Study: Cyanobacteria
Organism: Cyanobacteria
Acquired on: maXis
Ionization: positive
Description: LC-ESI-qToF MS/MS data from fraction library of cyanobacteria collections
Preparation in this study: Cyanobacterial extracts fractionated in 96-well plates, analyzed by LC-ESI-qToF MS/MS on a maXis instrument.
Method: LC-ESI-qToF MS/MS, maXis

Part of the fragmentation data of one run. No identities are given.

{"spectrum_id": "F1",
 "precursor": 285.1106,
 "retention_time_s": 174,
 "moz": [174.0544,178.1173,205.0592,205.1302,206.1356,207.1333,223.1360,244.9381,283.1453,285.1118],
 "I": [5,10,7,41,10,6,11,6,5,100]}

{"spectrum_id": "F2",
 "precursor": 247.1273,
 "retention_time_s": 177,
 "moz": [164.0614,175.1117,179.0633,191.1047,196.0932,213.0589,213.0839,221.1308,245.1054,247.1304],
 "I": [11,13,12,11,10,11,12,10,21,100]}

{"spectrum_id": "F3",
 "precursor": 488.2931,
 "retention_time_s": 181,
 "moz": [249.1489,283.0500,387.8462,412.2824,413.2671,414.2776,431.2921,453.2740,470.2925,488.2977],
 "I": [3,3,3,4,11,4,5,6,8,100]}

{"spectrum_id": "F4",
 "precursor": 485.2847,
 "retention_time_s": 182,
 "moz": [247.1518,263.1185,284.0252,284.1460,389.9303,412.2829,413.2718,466.3001,470.2879,483.2285],
 "I": [52,71,42,45,43,78,74,67,100,42]}

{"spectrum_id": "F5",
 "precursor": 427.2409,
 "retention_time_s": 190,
 "moz": [203.1031,204.1049,247.1301,248.1304,250.1732,337.1364,399.1920,425.1749,425.2090,427.2449],
 "I": [25,9,100,26,12,6,6,6,8,6]}

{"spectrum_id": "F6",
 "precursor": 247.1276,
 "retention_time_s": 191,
 "moz": [115.1126,128.0654,165.0696,167.0522,181.9805,204.1080,205.1058,224.9361,245.1123,247.1296],
 "I": [8,9,8,8,8,49,10,9,9,100]}

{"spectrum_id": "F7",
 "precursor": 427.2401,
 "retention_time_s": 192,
 "moz": [203.1017,204.1091,221.1108,245.1494,247.1299,248.1315,249.1004,249.1460,250.1786,427.2455],
 "I": [11,6,6,8,100,20,7,7,10,6]}

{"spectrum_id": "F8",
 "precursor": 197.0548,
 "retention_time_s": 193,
 "moz": [47.8986,107.0856,121.0776,135.1152,145.0619,163.1125,174.9730,181.1213,184.0756,195.1286],
 "I": [10,14,12,17,9,14,10,100,10,9]}

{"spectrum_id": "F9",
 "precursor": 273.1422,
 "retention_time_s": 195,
 "moz": [162.9670,203.1056,207.1349,213.1654,231.1338,231.1765,232.1698,255.1781,271.1335,271.1879],
 "I": [10,11,10,10,11,14,10,9,12,100]}

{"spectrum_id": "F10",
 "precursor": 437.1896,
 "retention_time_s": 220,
 "moz": [63.0345,157.1029,171.0581,205.0445,215.9853,222.1122,281.9790,361.1564,376.9017,437.1926],
 "I": [10,9,9,8,8,8,9,11,9,100]}

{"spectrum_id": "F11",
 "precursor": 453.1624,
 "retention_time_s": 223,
 "moz": [153.9633,158.9270,240.9026,243.1319,280.1043,374.8804,413.2770,427.2183,451.2654,453.1690],
 "I": [10,9,8,9,8,9,11,9,9,100]}

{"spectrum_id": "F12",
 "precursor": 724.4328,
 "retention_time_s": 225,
 "moz": [285.9770,326.1656,434.9658,437.1924,437.2685,438.1949,439.1974,439.3686,544.1347,555.7142],
 "I": [4,4,4,100,4,27,15,4,4,4]}
